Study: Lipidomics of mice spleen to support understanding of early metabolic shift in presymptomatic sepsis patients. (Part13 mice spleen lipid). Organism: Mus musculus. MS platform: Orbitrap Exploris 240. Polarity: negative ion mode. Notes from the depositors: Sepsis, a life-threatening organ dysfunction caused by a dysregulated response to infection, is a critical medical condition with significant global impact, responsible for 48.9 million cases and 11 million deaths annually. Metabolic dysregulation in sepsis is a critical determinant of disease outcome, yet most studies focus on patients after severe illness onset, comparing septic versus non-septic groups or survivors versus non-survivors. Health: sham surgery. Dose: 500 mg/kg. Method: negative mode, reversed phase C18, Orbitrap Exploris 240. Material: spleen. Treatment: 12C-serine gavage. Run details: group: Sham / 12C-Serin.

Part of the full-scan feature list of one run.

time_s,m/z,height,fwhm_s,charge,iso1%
501,568.495,1.4e5,7,1,36
501,899.564,1.3e5,8,1,45
501,636.481,1.2e5,6,1,54
501,893.155,5.0e5,13,1,89
501,1009.147,1.0e5,9,-,-
503,746.580,1.0e5,11,-,-
503,1007.148,1.4e5,11,1,65
505,817.157,1.9e5,11,1,76
505,871.570,1.6e5,9,1,54
505,931.136,1.3e5,11,-,-
505,929.132,1.1e5,9,-,-
505,992.072,1.0e5,9,1,88
506,255.822,2.4e5,46,-,-
506,727.108,1.1e5,9,1,73
507,223.840,1.2e5,49,-,-
507,221.842,5.9e5,51,-,-
507,257.819,2.5e5,44,-,-
508,790.537,5.5e5,9,1,53
508,776.521,2.2e5,9,1,45
508,808.510,1.7e5,12,1,44
508,819.156,1.3e5,10,1,44
509,840.575,3.8e5,9,1,50
509,836.542,3.8e5,10,1,56
509,834.526,1.2e5,11,-,-
509,870.483,1.2e5,13,1,52
510,762.565,3.1e5,25,1,54
510,840.515,2.4e5,13,1,54
510,902.483,1.6e5,13,-,-
511,953.122,1.9e5,9,1,87
511,816.576,1.0e5,13,1,53
511,970.472,1.0e5,13,1,63
511,1097.086,1.5e5,8,1,90
511,1118.009,1.2e5,8,1,59
512,1107.980,1.5e5,17,1,78
513,1105.982,1.0e5,17,1,88
517,722.513,1.8e5,9,1,49
519,942.538,1.6e5,11,1,51
520,880.567,2.7e5,10,1,49
523,947.181,2.1e5,11,1,79
523,1026.071,1.2e5,10,1,84
523,743.139,2.6e5,13,-,-
523,744.139,2.2e5,12,1,76
523,219.892,1.4e5,47,-,-
523,1007.146,1.0e5,9,-,-
524,303.939,1.4e5,36,-,-
526,242.943,3.2e5,80,-,-
526,297.869,1.0e5,40,-,-
527,205.840,5.3e5,49,-,-
527,207.837,5.1e5,52,-,-
527,209.834,1.9e5,52,-,-
527,221.889,1.5e5,45,-,-
527,313.968,1.2e5,50,-,-
527,201.802,1.0e5,47,-,-
527,709.551,2.2e5,9,1,39
527,263.889,1.8e5,51,-,-
529,341.049,3.0e5,56,-,-
529,816.576,2.5e5,10,1,45
529,778.560,3.2e5,10,1,48
530,764.523,5.3e5,12,1,52
530,913.581,4.9e5,9,1,55
531,906.584,3.9e5,10,1,52
531,968.554,2.3e5,12,1,55
531,1036.541,1.3e5,10,1,55
531,974.571,1.2e5,11,1,59
532,887.565,1.1e5,9,1,48
533,740.523,6.0e5,11,1,45
533,261.892,2.8e5,51,-,-
534,774.544,4.2e5,11,1,49
535,308.908,1.5e5,56,-,-
535,503.140,1.1e5,24,-,-
535,504.135,2.7e5,19,-,-
535,492.109,2.7e5,21,-,-
535,798.544,2.4e5,9,1,54
536,1132.134,1.2e5,10,-,-
537,893.154,2.3e5,8,1,86
537,803.104,1.1e5,9,-,-
537,874.462,1.1e5,11,-,-
537,502.137,4.2e5,20,-,-
537,491.359,2.3e5,17,1,40
537,806.474,1.8e5,9,-,-
537,995.077,1.5e5,11,-,-
538,858.487,4.4e5,9,1,57
538,1446.033,2.9e5,7,1,89
538,930.622,2.4e5,9,1,61
538,421.226,2.3e5,11,1,22
538,1014.088,1.9e5,9,1,91
538,1013.088,1.8e5,9,-,-
538,864.613,1.8e5,9,-,-
538,1131.133,1.4e5,7,-,-
538,1133.133,1.3e5,7,1,61
538,910.434,1.3e5,9,-,-
539,920.457,5.2e5,9,1,49
539,780.471,2.8e5,9,1,46
539,820.479,2.2e5,10,1,51
539,988.443,2.2e5,9,1,53
539,982.427,2.1e5,11,1,47
539,884.492,2.1e5,15,1,50
539,867.436,1.9e5,9,-,-
539,996.082,1.7e5,11,-,-
539,842.458,1.7e5,9,-,-
539,981.426,1.6e5,7,-,-
539,926.475,1.2e5,11,1,83
539,215.868,8.1e5,43,-,-
539,205.988,6.1e5,3,-,-
539,352.853,5.6e5,6,-,-
539,217.866,5.1e5,50,-,-
539,241.946,4.4e5,3,-,-
539,227.894,4.1e5,3,-,-
539,231.932,3.7e5,3,-,-
539,229.921,3.5e5,50,-,-
539,231.918,2.7e5,51,-,-
539,868.442,1.8e5,9,-,-
539,922.578,1.5e5,12,1,60
539,856.494,1.3e5,8,-,-
539,913.440,1.1e5,8,1,64
539,420.841,1.1e5,3,-,-
539,323.997,1.0e5,8,-,-
539,1468.012,1.0e5,8,1,86
540,836.494,1.8e5,9,1,49
540,1050.416,1.6e5,9,-,-
540,785.509,1.0e5,8,1,45
541,856.602,2.5e5,12,-,-
541,807.486,1.7e5,10,1,38
541,865.617,1.1e5,9,-,-
541,997.080,1.3e5,13,-,-
542,946.578,1.2e5,9,1,63
543,1021.200,3.7e5,8,1,95
543,843.583,1.7e5,9,1,46
543,998.084,1.3e5,11,1,47
543,978.172,1.1e5,5,1,85
543,977.171,1.1e5,7,-,-
543,1006.122,4.0e5,6,1,86
543,943.184,3.1e5,7,1,80
543,512.166,3.0e5,40,-,-
543,970.203,2.9e5,6,1,64
543,229.874,2.8e5,56,-,-
543,271.921,2.1e5,19,-,-
543,953.230,1.5e5,26,1,65
543,318.937,1.0e5,42,-,-
544,910.206,3.5e5,9,1,57
544,889.196,1.7e5,9,1,80
544,522.195,1.2e5,26,-,-
544,203.082,1.0e5,20,-,-
545,907.207,7.9e5,9,1,81
545,1456.073,1.6e5,7,1,88
545,982.117,1.4e5,11,-,-
545,1025.158,6.1e5,13,1,97
545,667.140,1.5e5,10,1,63
546,203.087,2.5e5,20,-,-
546,461.116,1.7e5,11,1,39
547,202.079,8.0e5,21,-,-
547,752.523,5.8e5,9,1,52
547,953.122,5.2e5,10,1,79
547,1038.477,2.7e5,14,-,-
547,951.233,1.9e5,27,-,-
547,790.539,1.9e5,12,1,73
547,946.474,1.5e5,16,-,-
547,891.195,1.4e5,7,1,65
547,926.491,1.1e5,11,-,-
547,626.252,1.0e5,24,1,52
547,766.539,3.7e5,12,1,58
547,956.120,2.5e5,8,1,58
547,983.537,2.1e5,11,-,-
547,239.903,1.6e5,38,-,-
547,1484.097,1.2e5,9,-,-
547,970.491,1.2e5,12,-,-
547,983.116,1.1e5,10,1,66
547,718.539,1.1e5,5,-,-
548,795.550,3.4e5,30,-,-
548,898.493,1.9e5,12,-,-
548,801.126,1.9e5,8,1,78
548,893.542,1.6e5,9,1,49
548,981.115,1.4e5,10,-,-
548,914.475,1.2e5,12,-,-
548,816.515,4.7e5,15,1,47
548,1071.168,1.7e5,11,1,83
548,992.478,1.2e5,14,1,91
549,914.534,5.2e5,12,1,48
549,830.522,4.3e5,12,1,43
549,955.120,3.8e5,10,-,-
549,878.486,3.3e5,15,1,47
549,1482.090,3.0e5,9,1,88
550,836.518,3.1e5,12,1,42
550,862.519,3.0e5,13,1,74
550,984.544,1.2e5,22,-,-
550,768.531,8.2e5,12,1,45
550,976.505,6.5e5,12,1,48
550,892.540,2.1e5,11,-,-
550,1044.492,2.0e5,14,-,-
550,952.234,1.9e5,22,-,-
551,969.486,2.3e5,12,-,-
551,1037.474,1.6e5,14,-,-
551,1106.462,1.5e5,14,-,-
551,966.478,1.3e5,14,1,67
551,982.523,1.2e5,13,-,-
551,904.505,1.1e5,16,-,-
552,221.025,7.5e5,66,1,8
552,930.504,1.5e5,12,1,59
552,1039.480,1.4e5,11,1,36
552,1060.472,1.0e5,32,-,-
